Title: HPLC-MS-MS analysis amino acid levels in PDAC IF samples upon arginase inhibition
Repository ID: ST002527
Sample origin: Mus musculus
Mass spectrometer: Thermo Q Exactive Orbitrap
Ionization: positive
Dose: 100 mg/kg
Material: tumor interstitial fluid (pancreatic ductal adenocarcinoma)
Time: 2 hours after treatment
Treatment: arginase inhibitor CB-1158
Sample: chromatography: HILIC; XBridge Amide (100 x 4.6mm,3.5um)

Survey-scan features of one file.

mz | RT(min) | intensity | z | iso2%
493.351 | 3.70 | 9.0e4 | - | -
471.841 | 3.70 | 7.4e4 | - | -
233.078 | 3.70 | 7.3e4 | - | -
482.228 | 3.70 | 7.1e4 | - | -
152.070 | 3.70 | 6.8e4 | - | -
244.154 | 3.70 | 6.8e4 | - | -
449.308 | 3.70 | 5.5e4 | - | -
303.231 | 3.72 | 2.5e5 | - | -
240.232 | 3.72 | 2.0e5 | - | -
390.071 | 3.72 | 1.3e5 | - | -
486.361 | 3.72 | 9.8e4 | - | -
211.096 | 3.72 | 9.4e4 | - | -
431.266 | 3.72 | 8.8e4 | - | -
456.316 | 3.72 | 6.9e4 | - | -
420.287 | 3.72 | 5.8e4 | - | -
384.295 | 3.72 | 5.3e4 | - | -
238.120 | 3.72 | 4.5e4 | - | -
230.211 | 3.72 | 4.3e4 | - | -
442.300 | 3.74 | 3.9e4 | - | -
212.091 | 3.77 | 1.2e5 | - | -
243.183 | 3.77 | 8.8e4 | - | -
472.329 | 3.77 | 3.2e4 | - | -
245.138 | 3.79 | 4.0e4 | - | -
198.128 | 3.79 | 3.2e4 | - | -
216.196 | 3.82 | 2.6e5 | 1 | -
264.180 | 3.82 | 1.1e5 | 1 | -
486.327 | 3.82 | 3.6e4 | - | -
229.143 | 3.85 | 9.8e4 | - | -
186.149 | 3.85 | 5.5e4 | - | -
100.039 | 3.85 | 5.2e4 | - | -
413.279 | 3.85 | 3.5e4 | - | -
494.342 | 3.85 | 3.3e4 | 2 | -
90.091 | 3.87 | 4.5e5 | 1 | -
184.073 | 3.87 | 1.7e5 | - | -
412.777 | 3.87 | 4.0e4 | - | -
146.117 | 3.87 | 3.5e4 | - | -
108.057 | 3.90 | 8.4e4 | - | -
443.308 | 3.90 | 5.6e4 | 2 | -
402.393 | 3.90 | 4.9e4 | - | -
130.065 | 3.90 | 4.1e4 | - | -
